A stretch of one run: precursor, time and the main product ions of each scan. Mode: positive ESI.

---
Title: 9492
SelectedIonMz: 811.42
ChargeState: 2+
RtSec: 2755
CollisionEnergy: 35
peak_mz: [666.04, 679.84, 680.49, 722.70, 736.29, 737.03, 788.18, 793.07, 794.09, 801.83, 1065.49, 1164.51, 1165.57, 1221.67]
height: [20, 50, 51, 23, 90, 100, 34, 10, 12, 9, 13, 29, 20, 13]

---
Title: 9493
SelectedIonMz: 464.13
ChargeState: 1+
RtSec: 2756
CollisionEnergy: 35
peak_mz: [192.08, 193.18, 194.18, 195.02, 196.08, 207.08, 208.08, 209.08, 210.13, 211.09, 226.61, 428.11, 445.34, 446.46]
height: [5, 27, 34, 100, 9, 12, 29, 84, 18, 19, 10, 5, 24, 13]

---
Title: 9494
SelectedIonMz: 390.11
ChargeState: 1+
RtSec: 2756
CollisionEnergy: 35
peak_mz: [119.08, 137.08, 153.10, 164.07, 165.01, 254.11, 279.30, 308.02, 315.69, 321.93, 358.59, 371.19, 372.33, 381.00]
height: [10, 63, 39, 34, 33, 11, 12, 100, 17, 11, 11, 34, 87, 36]

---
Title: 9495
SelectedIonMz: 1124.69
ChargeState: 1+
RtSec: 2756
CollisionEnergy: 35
peak_mz: [995.61, 1065.67, 1066.64, 1067.71, 1105.66, 1106.66]
height: [6, 33, 100, 5, 8, 26]

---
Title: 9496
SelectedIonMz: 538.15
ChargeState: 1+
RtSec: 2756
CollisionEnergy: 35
peak_mz: [282.25, 283.23, 364.46, 492.08, 493.08, 503.91, 507.34, 510.33, 519.29, 520.28, 521.13, 521.94, 528.29, 529.47]
height: [46, 31, 18, 16, 21, 20, 17, 32, 34, 71, 100, 24, 18, 46]

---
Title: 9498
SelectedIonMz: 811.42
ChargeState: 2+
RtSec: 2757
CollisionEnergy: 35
peak_mz: [666.03, 679.83, 680.56, 722.61, 736.59, 737.56, 788.07, 793.25, 801.75, 1065.44, 1164.54, 1165.53, 1221.61, 1222.62]
height: [12, 29, 26, 11, 100, 15, 16, 10, 5, 8, 15, 10, 8, 4]

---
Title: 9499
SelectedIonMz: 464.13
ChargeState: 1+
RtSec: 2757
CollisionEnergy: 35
peak_mz: [192.06, 193.03, 194.01, 195.00, 207.11, 208.21, 209.08, 210.12, 211.07, 227.00, 417.84, 445.36, 446.20, 449.30]
height: [5, 34, 36, 100, 10, 29, 84, 12, 20, 10, 8, 17, 11, 5]

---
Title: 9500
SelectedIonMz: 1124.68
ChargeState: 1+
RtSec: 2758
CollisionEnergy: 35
peak_mz: [994.54, 995.56, 1065.66, 1066.66, 1067.68, 1105.62, 1106.63]
height: [6, 8, 71, 100, 6, 15, 26]

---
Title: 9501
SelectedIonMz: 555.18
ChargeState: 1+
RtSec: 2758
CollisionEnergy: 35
peak_mz: [407.18, 427.48, 457.89, 462.32, 481.98, 523.09, 531.07, 535.88, 536.81, 537.84, 538.56, 542.50, 543.30, 548.65]
height: [31, 28, 32, 37, 26, 31, 26, 41, 60, 44, 31, 48, 62, 100]

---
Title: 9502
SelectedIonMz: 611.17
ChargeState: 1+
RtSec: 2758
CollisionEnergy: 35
peak_mz: [195.05, 236.07, 365.20, 366.22, 369.19, 397.25, 398.25, 399.34, 436.26, 437.16, 448.19, 449.20, 450.27, 578.23]
height: [13, 6, 6, 13, 11, 44, 100, 12, 6, 16, 48, 91, 16, 30]

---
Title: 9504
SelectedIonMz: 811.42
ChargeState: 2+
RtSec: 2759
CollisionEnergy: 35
peak_mz: [666.05, 680.10, 681.00, 722.39, 723.04, 736.32, 737.05, 787.92, 788.59, 793.67, 1065.48, 1164.55, 1165.50, 1221.56]
height: [23, 89, 20, 13, 12, 97, 100, 22, 12, 16, 13, 30, 20, 12]

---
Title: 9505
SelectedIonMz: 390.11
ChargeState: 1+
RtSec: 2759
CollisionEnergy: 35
peak_mz: [119.19, 137.07, 138.03, 164.45, 205.05, 308.04, 349.26, 354.31, 362.16, 371.29, 372.41, 375.24, 376.24, 380.52]
height: [24, 73, 15, 22, 23, 80, 16, 14, 16, 38, 100, 25, 15, 17]

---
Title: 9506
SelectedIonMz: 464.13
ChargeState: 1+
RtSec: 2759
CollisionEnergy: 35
peak_mz: [192.26, 193.06, 194.10, 195.11, 196.18, 207.05, 208.18, 209.04, 210.08, 211.08, 421.27, 445.40, 446.38, 463.77]
height: [9, 28, 36, 100, 10, 12, 38, 66, 13, 17, 6, 19, 8, 7]

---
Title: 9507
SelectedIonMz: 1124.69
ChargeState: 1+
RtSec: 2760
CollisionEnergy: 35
peak_mz: [995.67, 1038.63, 1065.67, 1066.64, 1067.75, 1105.70, 1106.71]
height: [6, 4, 31, 100, 5, 8, 27]

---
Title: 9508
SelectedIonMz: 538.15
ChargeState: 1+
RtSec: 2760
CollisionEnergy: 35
peak_mz: [282.06, 283.10, 425.97, 462.22, 469.97, 482.18, 507.66, 510.35, 518.38, 519.41, 520.38, 521.35, 522.32, 529.78]
height: [22, 45, 15, 15, 19, 13, 13, 14, 15, 53, 65, 100, 28, 17]

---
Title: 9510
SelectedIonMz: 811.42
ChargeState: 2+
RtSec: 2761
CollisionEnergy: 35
peak_mz: [666.14, 679.82, 680.59, 722.65, 736.59, 737.52, 787.85, 788.58, 793.11, 801.73, 1065.46, 1164.57, 1165.56, 1221.59]
height: [12, 23, 24, 11, 100, 22, 6, 12, 8, 7, 7, 16, 9, 7]

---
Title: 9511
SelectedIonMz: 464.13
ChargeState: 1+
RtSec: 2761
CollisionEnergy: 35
peak_mz: [192.25, 193.04, 194.01, 195.05, 196.03, 207.14, 208.32, 209.07, 210.21, 211.03, 227.00, 445.30, 446.36]
height: [8, 22, 32, 100, 10, 10, 23, 75, 10, 13, 5, 17, 8]

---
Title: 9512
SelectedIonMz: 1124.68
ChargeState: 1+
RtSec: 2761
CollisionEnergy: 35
peak_mz: [994.63, 995.65, 1038.71, 1065.78, 1066.67, 1067.65, 1096.72, 1105.67, 1106.64]
height: [5, 8, 4, 87, 100, 6, 4, 16, 29]

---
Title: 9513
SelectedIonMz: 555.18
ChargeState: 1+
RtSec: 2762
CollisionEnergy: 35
peak_mz: [407.11, 457.63, 482.04, 495.76, 512.07, 519.00, 520.46, 522.63, 534.22, 536.43, 537.33, 538.41, 542.72, 548.63]
height: [36, 32, 25, 32, 25, 25, 26, 26, 40, 55, 38, 48, 90, 100]

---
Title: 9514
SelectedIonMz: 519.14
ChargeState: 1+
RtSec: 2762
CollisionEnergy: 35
peak_mz: [265.13, 267.14, 281.09, 298.58, 415.03, 431.19, 487.19, 488.22, 501.27, 502.90, 504.07]
height: [4, 12, 100, 7, 5, 6, 17, 5, 8, 61, 20]

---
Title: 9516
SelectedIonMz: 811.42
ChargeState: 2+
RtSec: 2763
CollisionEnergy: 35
peak_mz: [666.13, 680.09, 681.11, 723.08, 727.73, 736.59, 737.54, 788.12, 794.03, 801.73, 1065.49, 1164.46, 1165.53, 1221.55]
height: [14, 43, 7, 8, 6, 100, 13, 18, 6, 6, 6, 15, 11, 6]

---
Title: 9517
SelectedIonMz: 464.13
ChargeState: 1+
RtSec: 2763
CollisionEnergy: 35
peak_mz: [193.12, 194.05, 195.01, 196.03, 207.10, 208.10, 209.03, 209.98, 211.03, 213.04, 227.03, 427.81, 445.47, 446.42]
height: [36, 34, 100, 14, 12, 25, 96, 10, 18, 6, 12, 8, 20, 10]

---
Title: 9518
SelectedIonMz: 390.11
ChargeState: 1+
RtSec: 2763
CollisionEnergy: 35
peak_mz: [137.00, 138.14, 153.13, 164.17, 165.18, 297.39, 308.05, 321.84, 357.35, 368.89, 371.49, 372.36, 374.19, 390.39]
height: [62, 18, 22, 39, 36, 25, 49, 21, 22, 17, 57, 100, 45, 18]

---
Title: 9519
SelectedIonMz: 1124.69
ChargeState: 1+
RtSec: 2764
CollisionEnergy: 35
peak_mz: [995.64, 1065.62, 1066.63, 1067.62, 1105.70, 1106.66]
height: [6, 40, 100, 6, 11, 25]

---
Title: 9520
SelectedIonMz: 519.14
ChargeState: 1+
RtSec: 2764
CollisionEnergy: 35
peak_mz: [265.05, 267.10, 281.12, 298.76, 415.07, 431.14, 487.16, 500.30, 501.18, 502.93, 504.11]
height: [7, 23, 100, 8, 5, 12, 39, 8, 8, 79, 29]

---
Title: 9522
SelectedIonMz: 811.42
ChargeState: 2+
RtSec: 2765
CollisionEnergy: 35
peak_mz: [666.06, 680.10, 681.02, 722.62, 736.30, 737.03, 788.12, 789.05, 793.66, 801.71, 1065.48, 1164.58, 1165.60, 1221.58]
height: [25, 83, 16, 17, 85, 100, 29, 10, 16, 11, 13, 29, 15, 10]

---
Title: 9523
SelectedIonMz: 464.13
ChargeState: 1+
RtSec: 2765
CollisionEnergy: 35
peak_mz: [193.01, 194.07, 195.10, 196.20, 207.28, 208.03, 209.01, 210.00, 210.99, 213.13, 227.04, 445.33, 446.28, 447.47]
height: [32, 38, 100, 7, 14, 22, 84, 11, 21, 5, 10, 11, 10, 7]

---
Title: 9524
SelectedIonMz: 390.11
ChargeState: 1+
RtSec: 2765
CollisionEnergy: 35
peak_mz: [137.24, 164.07, 206.77, 251.19, 257.33, 261.96, 282.05, 297.78, 308.03, 322.02, 371.38, 372.19, 380.30, 382.21]
height: [18, 33, 16, 20, 18, 19, 24, 19, 100, 24, 55, 75, 30, 34]

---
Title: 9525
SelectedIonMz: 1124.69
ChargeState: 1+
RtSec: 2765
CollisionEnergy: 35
peak_mz: [995.65, 1065.67, 1066.64, 1067.66, 1096.72, 1105.73, 1106.69]
height: [7, 48, 100, 5, 4, 11, 24]

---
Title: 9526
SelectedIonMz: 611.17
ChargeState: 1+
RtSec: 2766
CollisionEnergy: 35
peak_mz: [195.08, 196.05, 365.20, 366.25, 368.22, 369.18, 397.20, 398.27, 399.32, 437.16, 448.27, 449.24, 450.27, 578.24]
height: [16, 7, 7, 11, 7, 7, 41, 100, 11, 12, 45, 90, 15, 36]

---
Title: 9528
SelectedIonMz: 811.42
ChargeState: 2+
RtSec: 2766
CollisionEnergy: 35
peak_mz: [666.07, 680.10, 681.04, 722.63, 727.83, 736.31, 737.03, 788.28, 793.23, 801.69, 1065.47, 1164.51, 1165.63, 1221.61]
height: [21, 84, 18, 18, 9, 96, 100, 38, 13, 10, 13, 27, 19, 11]

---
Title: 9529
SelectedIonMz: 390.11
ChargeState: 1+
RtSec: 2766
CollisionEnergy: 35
peak_mz: [137.00, 164.16, 207.06, 281.86, 296.82, 297.94, 308.01, 321.94, 344.27, 371.69, 372.46, 375.89, 380.45, 381.22]
height: [31, 21, 13, 34, 31, 100, 93, 14, 22, 52, 63, 10, 26, 10]

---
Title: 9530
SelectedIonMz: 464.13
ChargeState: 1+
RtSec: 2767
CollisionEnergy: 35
peak_mz: [192.24, 193.08, 194.13, 195.03, 196.10, 207.11, 208.28, 209.09, 210.10, 210.94, 226.06, 226.99, 445.28, 446.28]
height: [6, 32, 32, 100, 8, 11, 28, 81, 9, 12, 6, 11, 19, 10]

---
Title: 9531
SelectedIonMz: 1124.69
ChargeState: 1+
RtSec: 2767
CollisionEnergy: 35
peak_mz: [994.64, 995.60, 1065.65, 1066.66, 1067.65, 1096.64, 1105.62, 1106.69]
height: [4, 6, 51, 100, 7, 4, 11, 27]

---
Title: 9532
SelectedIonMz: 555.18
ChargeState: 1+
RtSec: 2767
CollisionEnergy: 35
peak_mz: [407.28, 474.65, 500.14, 508.81, 526.63, 531.38, 533.57, 534.41, 536.51, 537.64, 538.38, 542.49, 543.25, 548.59]
height: [34, 38, 31, 26, 27, 28, 41, 66, 99, 68, 100, 32, 34, 83]

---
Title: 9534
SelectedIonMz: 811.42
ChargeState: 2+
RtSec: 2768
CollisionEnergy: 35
peak_mz: [666.05, 680.07, 681.00, 722.57, 736.32, 737.02, 788.12, 789.18, 793.17, 801.82, 1065.45, 1164.59, 1165.60, 1221.56]
height: [25, 77, 15, 21, 85, 100, 31, 10, 12, 9, 11, 26, 14, 9]

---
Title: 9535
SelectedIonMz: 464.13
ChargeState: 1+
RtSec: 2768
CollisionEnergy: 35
peak_mz: [192.20, 193.04, 194.05, 195.05, 196.00, 207.00, 208.13, 209.13, 210.09, 211.15, 226.91, 435.32, 445.27, 446.28]
height: [5, 27, 34, 100, 6, 15, 22, 84, 12, 15, 12, 7, 15, 7]

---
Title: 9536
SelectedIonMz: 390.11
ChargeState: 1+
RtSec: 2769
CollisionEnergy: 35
peak_mz: [164.12, 165.19, 251.16, 297.22, 297.99, 308.00, 321.60, 322.29, 346.41, 347.30, 362.36, 368.02, 371.50, 372.25]
height: [16, 12, 21, 27, 33, 100, 14, 25, 17, 14, 18, 14, 29, 58]

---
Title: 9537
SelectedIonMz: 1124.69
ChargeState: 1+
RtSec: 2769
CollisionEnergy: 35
peak_mz: [995.59, 1065.71, 1066.66, 1067.76, 1105.71, 1106.68]
height: [7, 50, 100, 5, 12, 25]

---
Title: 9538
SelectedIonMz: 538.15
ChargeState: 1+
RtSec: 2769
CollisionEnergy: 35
peak_mz: [281.20, 282.25, 283.13, 411.02, 465.66, 481.36, 489.31, 501.89, 509.84, 519.29, 520.39, 521.29, 522.26, 530.44]
height: [23, 13, 13, 14, 14, 15, 15, 14, 21, 53, 75, 100, 33, 14]

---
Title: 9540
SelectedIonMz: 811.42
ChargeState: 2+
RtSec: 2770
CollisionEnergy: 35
peak_mz: [666.56, 680.07, 681.03, 722.65, 736.61, 737.49, 788.16, 793.23, 794.04, 801.70, 1065.50, 1164.55, 1165.62, 1221.60]
height: [7, 51, 11, 13, 100, 21, 17, 10, 6, 6, 8, 20, 11, 6]

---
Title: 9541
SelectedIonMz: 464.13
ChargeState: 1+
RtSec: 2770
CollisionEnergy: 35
peak_mz: [192.39, 193.10, 194.06, 195.07, 196.00, 207.17, 208.09, 209.04, 210.06, 211.02, 227.05, 428.13, 445.27, 446.24]
height: [11, 25, 42, 100, 8, 17, 22, 91, 13, 14, 7, 5, 18, 7]

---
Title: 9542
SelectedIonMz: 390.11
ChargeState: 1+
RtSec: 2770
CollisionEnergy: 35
peak_mz: [136.56, 137.22, 164.06, 165.19, 193.03, 208.59, 307.83, 343.92, 354.27, 362.44, 368.16, 371.34, 372.42, 376.19]
height: [19, 34, 53, 39, 14, 14, 100, 30, 19, 17, 17, 54, 78, 24]

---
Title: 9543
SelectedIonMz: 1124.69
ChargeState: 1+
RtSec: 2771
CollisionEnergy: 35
peak_mz: [995.63, 1065.82, 1066.70, 1067.62, 1096.69, 1105.64, 1106.68]
height: [8, 54, 100, 6, 4, 9, 29]

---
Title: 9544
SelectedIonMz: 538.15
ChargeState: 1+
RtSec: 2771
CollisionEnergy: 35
peak_mz: [268.96, 283.22, 365.36, 469.92, 478.82, 481.38, 492.16, 502.04, 519.32, 520.36, 521.22, 522.34, 529.51, 538.31]
height: [24, 69, 24, 23, 21, 46, 24, 58, 86, 100, 89, 37, 25, 33]

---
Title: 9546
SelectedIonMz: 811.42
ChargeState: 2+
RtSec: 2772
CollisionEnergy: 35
peak_mz: [666.06, 680.15, 681.08, 722.72, 736.32, 736.99, 788.11, 789.06, 793.68, 801.71, 1065.58, 1164.55, 1165.56, 1221.58]
height: [20, 89, 14, 19, 88, 100, 31, 13, 13, 10, 14, 25, 14, 10]

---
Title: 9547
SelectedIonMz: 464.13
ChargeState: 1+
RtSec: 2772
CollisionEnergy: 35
peak_mz: [192.15, 193.10, 194.06, 195.12, 196.10, 207.06, 208.02, 209.02, 210.09, 210.99, 227.04, 428.11, 445.30, 446.15]
height: [6, 33, 23, 100, 7, 8, 22, 80, 10, 19, 6, 6, 20, 10]

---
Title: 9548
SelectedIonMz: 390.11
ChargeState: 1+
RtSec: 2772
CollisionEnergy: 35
peak_mz: [137.08, 164.20, 164.96, 247.68, 261.53, 306.87, 308.06, 344.45, 347.28, 362.01, 371.48, 372.22, 376.12, 380.78]
height: [51, 13, 26, 13, 15, 16, 100, 30, 13, 14, 21, 89, 27, 18]

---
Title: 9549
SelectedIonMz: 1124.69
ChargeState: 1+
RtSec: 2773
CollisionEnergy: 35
peak_mz: [994.61, 995.63, 1065.64, 1066.61, 1067.62, 1105.62, 1106.61]
height: [8, 6, 71, 100, 6, 16, 27]

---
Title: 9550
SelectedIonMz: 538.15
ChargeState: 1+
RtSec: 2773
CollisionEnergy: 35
peak_mz: [257.00, 281.24, 282.23, 283.17, 326.46, 470.15, 492.13, 506.54, 510.28, 519.59, 520.40, 521.32, 528.42, 529.65]
height: [18, 26, 20, 28, 13, 32, 23, 26, 12, 100, 47, 67, 15, 12]

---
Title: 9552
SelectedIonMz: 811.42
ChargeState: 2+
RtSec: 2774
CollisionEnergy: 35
peak_mz: [665.81, 666.51, 680.12, 681.05, 722.67, 736.55, 737.49, 788.08, 788.93, 793.56, 1065.47, 1164.56, 1165.55, 1221.57]
height: [9, 7, 42, 10, 14, 100, 19, 13, 6, 6, 8, 17, 11, 5]

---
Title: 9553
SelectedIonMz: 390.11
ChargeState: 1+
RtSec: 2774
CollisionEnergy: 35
peak_mz: [119.11, 137.04, 164.16, 165.12, 305.12, 307.22, 308.04, 321.97, 348.81, 371.38, 372.32, 375.03, 380.62, 381.87]
height: [16, 90, 36, 23, 18, 13, 80, 20, 20, 63, 100, 13, 13, 50]

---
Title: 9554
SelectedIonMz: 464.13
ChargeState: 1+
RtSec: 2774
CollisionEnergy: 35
peak_mz: [191.07, 192.14, 193.03, 194.07, 195.03, 196.18, 207.19, 208.09, 209.03, 210.25, 211.14, 227.08, 445.42, 446.23]
height: [6, 15, 36, 35, 100, 8, 8, 24, 87, 8, 14, 12, 15, 12]

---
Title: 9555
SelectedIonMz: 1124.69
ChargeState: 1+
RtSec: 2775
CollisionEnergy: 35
peak_mz: [994.62, 995.59, 1038.67, 1065.78, 1066.69, 1067.74, 1105.81, 1106.71]
height: [6, 7, 4, 71, 100, 8, 18, 25]

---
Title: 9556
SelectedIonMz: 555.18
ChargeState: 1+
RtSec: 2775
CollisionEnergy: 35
peak_mz: [457.63, 461.47, 467.54, 505.95, 509.47, 519.78, 523.26, 531.27, 534.74, 536.50, 537.30, 538.37, 542.87, 548.38]
height: [50, 32, 30, 29, 35, 28, 46, 27, 64, 73, 53, 73, 100, 70]

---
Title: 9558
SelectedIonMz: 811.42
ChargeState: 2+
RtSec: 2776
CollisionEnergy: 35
peak_mz: [666.04, 679.84, 680.50, 722.67, 736.28, 737.04, 788.19, 789.09, 793.19, 801.78, 1065.51, 1164.58, 1165.62, 1221.62]
height: [17, 36, 49, 20, 83, 100, 30, 9, 10, 11, 10, 26, 14, 9]

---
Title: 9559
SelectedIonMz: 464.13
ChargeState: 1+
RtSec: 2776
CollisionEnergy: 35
peak_mz: [192.24, 193.15, 194.10, 195.04, 196.14, 207.09, 208.02, 208.99, 210.04, 211.08, 227.01, 445.60, 446.44, 463.95]
height: [7, 22, 27, 100, 5, 10, 13, 63, 12, 19, 6, 21, 7, 6]

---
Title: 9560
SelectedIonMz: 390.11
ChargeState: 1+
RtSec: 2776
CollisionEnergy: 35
peak_mz: [118.99, 137.08, 153.03, 164.03, 165.10, 166.16, 251.17, 307.47, 308.13, 346.05, 348.87, 371.35, 372.30, 381.91]
height: [27, 40, 20, 47, 19, 12, 25, 49, 81, 13, 15, 50, 100, 43]

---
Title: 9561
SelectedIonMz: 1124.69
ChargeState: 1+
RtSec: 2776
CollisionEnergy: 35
peak_mz: [994.52, 995.55, 1065.64, 1066.63, 1067.64, 1096.65, 1105.66, 1106.66]
height: [5, 8, 61, 100, 6, 4, 14, 27]

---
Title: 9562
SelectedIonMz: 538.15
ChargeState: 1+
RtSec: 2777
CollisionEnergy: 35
peak_mz: [281.21, 283.28, 297.16, 327.29, 365.91, 376.69, 469.78, 501.89, 506.65, 519.43, 520.33, 521.22, 522.29, 526.26]
height: [18, 19, 11, 15, 19, 10, 24, 24, 22, 53, 39, 100, 20, 13]

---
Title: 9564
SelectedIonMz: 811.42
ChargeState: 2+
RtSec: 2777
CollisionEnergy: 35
peak_mz: [666.08, 680.08, 681.02, 722.63, 736.31, 737.01, 788.13, 793.28, 1065.46, 1066.49, 1164.55, 1165.49, 1221.64, 1222.58]
height: [23, 75, 16, 18, 100, 93, 24, 15, 9, 8, 28, 19, 10, 8]

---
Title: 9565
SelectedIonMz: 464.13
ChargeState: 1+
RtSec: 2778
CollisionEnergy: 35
peak_mz: [191.99, 193.00, 194.02, 195.02, 207.04, 208.03, 209.07, 210.24, 211.11, 226.98, 336.97, 445.31, 446.33, 454.49]
height: [10, 34, 26, 100, 13, 16, 91, 7, 14, 7, 5, 18, 16, 7]

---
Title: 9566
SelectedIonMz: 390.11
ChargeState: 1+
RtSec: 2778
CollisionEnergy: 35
peak_mz: [119.17, 137.03, 164.14, 165.06, 235.36, 251.05, 307.96, 343.31, 348.93, 371.30, 372.28, 375.27, 376.13, 380.76]
height: [13, 64, 25, 44, 11, 14, 100, 11, 18, 31, 86, 11, 11, 16]

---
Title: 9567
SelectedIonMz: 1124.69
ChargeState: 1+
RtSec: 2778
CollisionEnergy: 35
peak_mz: [995.66, 1038.65, 1065.83, 1066.70, 1067.74, 1105.67, 1106.66]
height: [9, 4, 50, 100, 5, 8, 27]

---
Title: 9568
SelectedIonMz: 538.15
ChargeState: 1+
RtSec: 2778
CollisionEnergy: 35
peak_mz: [256.97, 281.29, 335.53, 362.68, 364.07, 444.32, 470.03, 493.44, 501.38, 502.88, 506.38, 519.41, 520.34, 521.21]
height: [29, 32, 21, 21, 23, 21, 36, 24, 23, 23, 29, 90, 100, 86]

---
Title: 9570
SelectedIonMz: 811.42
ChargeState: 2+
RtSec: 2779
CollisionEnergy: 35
peak_mz: [666.05, 680.07, 680.91, 722.44, 723.20, 736.58, 737.53, 788.13, 793.26, 801.68, 1065.47, 1164.49, 1165.54, 1221.68]
height: [12, 47, 7, 6, 8, 100, 19, 18, 7, 7, 5, 14, 11, 7]

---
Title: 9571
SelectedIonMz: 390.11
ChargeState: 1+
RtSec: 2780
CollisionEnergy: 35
peak_mz: [137.17, 149.11, 200.34, 223.19, 224.26, 308.09, 344.71, 348.43, 358.33, 362.21, 371.28, 372.35, 375.03, 380.67]
height: [33, 12, 13, 19, 20, 100, 19, 18, 14, 17, 40, 48, 13, 19]

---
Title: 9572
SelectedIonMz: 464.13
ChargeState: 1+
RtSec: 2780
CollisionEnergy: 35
peak_mz: [179.07, 193.08, 194.01, 195.06, 195.96, 207.07, 208.11, 209.11, 210.01, 211.09, 226.95, 445.26, 446.39, 455.13]
height: [5, 30, 31, 100, 7, 11, 22, 75, 7, 14, 8, 8, 8, 8]

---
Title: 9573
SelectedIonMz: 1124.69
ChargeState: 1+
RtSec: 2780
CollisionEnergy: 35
peak_mz: [995.58, 1065.59, 1066.59, 1067.57, 1105.73, 1106.66]
height: [7, 47, 100, 6, 11, 24]

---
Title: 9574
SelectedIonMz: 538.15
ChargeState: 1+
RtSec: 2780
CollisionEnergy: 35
peak_mz: [269.20, 281.56, 282.90, 425.64, 469.82, 481.58, 492.34, 510.46, 519.37, 520.44, 521.25, 522.24, 523.15, 528.59]
height: [14, 17, 45, 22, 32, 12, 18, 14, 42, 73, 100, 14, 31, 19]

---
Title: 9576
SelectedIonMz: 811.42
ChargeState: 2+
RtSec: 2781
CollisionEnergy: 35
peak_mz: [665.82, 666.48, 680.07, 680.98, 722.36, 723.18, 736.59, 737.52, 787.85, 788.61, 793.17, 1065.45, 1164.58, 1165.56]
height: [8, 8, 51, 10, 9, 8, 100, 20, 11, 11, 7, 8, 15, 11]

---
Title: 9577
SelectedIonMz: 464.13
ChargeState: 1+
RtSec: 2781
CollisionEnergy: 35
peak_mz: [192.43, 193.20, 194.09, 195.04, 196.06, 208.16, 209.06, 209.97, 210.91, 227.06, 428.23, 445.24, 446.11, 446.98]
height: [8, 33, 34, 100, 14, 35, 85, 15, 24, 12, 7, 11, 15, 6]

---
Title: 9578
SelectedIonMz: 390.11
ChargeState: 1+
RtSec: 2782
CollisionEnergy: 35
peak_mz: [137.02, 152.97, 164.09, 165.14, 307.28, 308.02, 344.17, 345.07, 348.27, 357.19, 371.22, 372.31, 375.04, 380.90]
height: [94, 16, 43, 39, 19, 100, 19, 19, 27, 21, 33, 81, 20, 26]

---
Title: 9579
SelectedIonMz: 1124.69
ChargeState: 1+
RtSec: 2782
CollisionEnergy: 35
peak_mz: [994.64, 995.64, 1065.67, 1066.62, 1067.69, 1105.67, 1106.66]
height: [5, 8, 54, 100, 6, 11, 25]

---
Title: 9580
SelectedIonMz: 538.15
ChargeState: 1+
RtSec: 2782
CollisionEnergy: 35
peak_mz: [270.48, 281.41, 283.20, 294.43, 364.13, 469.85, 501.32, 507.37, 510.36, 519.34, 520.45, 521.31, 522.71, 528.49]
height: [20, 28, 42, 20, 21, 53, 18, 19, 28, 90, 100, 97, 19, 26]

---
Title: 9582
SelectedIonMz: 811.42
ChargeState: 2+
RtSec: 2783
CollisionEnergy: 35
peak_mz: [666.08, 680.11, 681.06, 722.70, 736.61, 737.60, 788.13, 788.91, 793.60, 801.88, 1065.45, 1164.56, 1165.56, 1221.60]
height: [14, 43, 8, 14, 100, 17, 17, 5, 6, 5, 9, 17, 12, 6]

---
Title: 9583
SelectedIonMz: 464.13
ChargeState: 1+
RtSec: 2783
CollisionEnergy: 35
peak_mz: [193.15, 194.03, 195.11, 196.05, 207.24, 208.15, 209.06, 210.19, 211.07, 226.98, 445.25, 446.31, 448.79]
height: [27, 25, 100, 4, 11, 26, 78, 11, 11, 10, 15, 5, 5]

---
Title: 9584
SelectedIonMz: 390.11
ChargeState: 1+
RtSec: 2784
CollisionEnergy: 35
peak_mz: [119.08, 137.01, 164.15, 165.18, 297.76, 301.09, 308.25, 329.56, 344.26, 347.43, 368.70, 371.34, 372.30, 380.79]
height: [39, 100, 62, 26, 19, 20, 80, 18, 21, 35, 25, 93, 99, 52]

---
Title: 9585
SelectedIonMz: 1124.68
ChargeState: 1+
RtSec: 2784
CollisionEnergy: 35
peak_mz: [994.73, 995.65, 1065.74, 1066.66, 1067.65, 1105.65, 1106.63]
height: [4, 7, 48, 100, 6, 8, 28]

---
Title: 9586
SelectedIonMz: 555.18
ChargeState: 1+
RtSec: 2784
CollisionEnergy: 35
peak_mz: [407.18, 482.76, 499.38, 511.74, 523.01, 530.62, 534.33, 536.48, 537.40, 538.33, 539.50, 542.88, 543.89, 548.59]
height: [20, 25, 26, 28, 50, 27, 38, 43, 22, 78, 38, 76, 21, 100]

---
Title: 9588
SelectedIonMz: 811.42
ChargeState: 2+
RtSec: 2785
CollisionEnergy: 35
peak_mz: [666.10, 679.82, 680.52, 722.68, 736.60, 737.55, 788.14, 793.68, 801.71, 1065.49, 1066.56, 1164.60, 1165.57, 1221.54]
height: [11, 25, 28, 13, 100, 15, 17, 6, 7, 7, 5, 18, 9, 5]

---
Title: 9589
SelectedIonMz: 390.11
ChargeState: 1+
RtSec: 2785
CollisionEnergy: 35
peak_mz: [137.06, 164.15, 165.16, 178.15, 254.37, 279.01, 307.41, 308.08, 321.88, 347.25, 348.25, 371.32, 372.34, 380.95]
height: [35, 29, 19, 9, 14, 11, 14, 100, 34, 10, 22, 16, 45, 13]

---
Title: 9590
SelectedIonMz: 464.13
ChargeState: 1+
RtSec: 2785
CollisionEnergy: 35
peak_mz: [192.17, 193.11, 194.08, 195.08, 196.07, 207.10, 208.14, 209.09, 210.12, 211.01, 227.09, 445.34, 446.39, 454.29]
height: [7, 35, 37, 90, 12, 12, 26, 100, 12, 14, 13, 13, 8, 5]

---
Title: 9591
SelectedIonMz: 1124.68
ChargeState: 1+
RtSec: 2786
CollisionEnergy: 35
peak_mz: [994.61, 995.59, 1065.66, 1066.66, 1067.65, 1105.70, 1106.67]
height: [5, 6, 56, 100, 5, 14, 23]

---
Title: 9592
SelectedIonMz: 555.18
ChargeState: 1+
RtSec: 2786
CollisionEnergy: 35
peak_mz: [457.40, 458.01, 468.84, 482.40, 491.57, 522.90, 534.37, 536.51, 537.50, 538.26, 539.49, 542.87, 543.63, 548.49]
height: [18, 30, 19, 24, 19, 17, 33, 47, 24, 40, 27, 56, 16, 100]

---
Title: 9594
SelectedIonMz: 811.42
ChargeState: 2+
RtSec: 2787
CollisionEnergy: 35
peak_mz: [666.08, 680.06, 681.05, 722.66, 736.56, 737.49, 788.11, 793.11, 801.78, 1065.46, 1066.46, 1164.52, 1165.48, 1221.57]
height: [12, 46, 11, 14, 100, 20, 17, 6, 8, 8, 4, 17, 10, 5]

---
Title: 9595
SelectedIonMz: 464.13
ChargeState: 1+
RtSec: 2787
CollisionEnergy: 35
peak_mz: [193.00, 194.08, 195.06, 196.04, 207.12, 208.15, 209.05, 210.03, 211.06, 226.88, 445.26, 446.34]
height: [31, 36, 100, 10, 11, 29, 69, 13, 6, 11, 17, 13]

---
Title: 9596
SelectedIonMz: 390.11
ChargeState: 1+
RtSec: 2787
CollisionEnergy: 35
peak_mz: [119.01, 137.10, 153.10, 165.13, 251.23, 278.49, 279.24, 308.05, 332.09, 345.98, 347.49, 362.37, 371.22, 372.29]
height: [25, 100, 40, 32, 22, 30, 24, 84, 22, 25, 25, 19, 67, 94]

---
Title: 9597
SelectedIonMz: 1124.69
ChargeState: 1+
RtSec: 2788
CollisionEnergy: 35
peak_mz: [994.52, 995.56, 1065.60, 1066.64, 1067.63, 1105.63, 1106.65]
height: [5, 7, 61, 100, 7, 13, 24]

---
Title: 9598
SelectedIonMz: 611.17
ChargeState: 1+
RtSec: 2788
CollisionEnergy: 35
peak_mz: [195.06, 236.12, 366.30, 369.20, 397.24, 398.24, 399.35, 436.29, 437.28, 448.18, 449.22, 450.31, 578.19, 579.20]
height: [11, 9, 12, 8, 47, 100, 14, 9, 12, 43, 97, 16, 32, 9]

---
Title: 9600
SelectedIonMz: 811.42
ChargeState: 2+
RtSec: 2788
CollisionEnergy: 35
peak_mz: [666.11, 679.81, 680.55, 722.55, 727.90, 736.35, 737.06, 788.08, 789.09, 793.10, 1065.49, 1164.51, 1165.57, 1221.55]
height: [21, 50, 48, 17, 10, 100, 88, 32, 8, 14, 13, 24, 17, 13]

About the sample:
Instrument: LTQ-FT (Thermo Fisher Scientific)
Run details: blank injection
Project: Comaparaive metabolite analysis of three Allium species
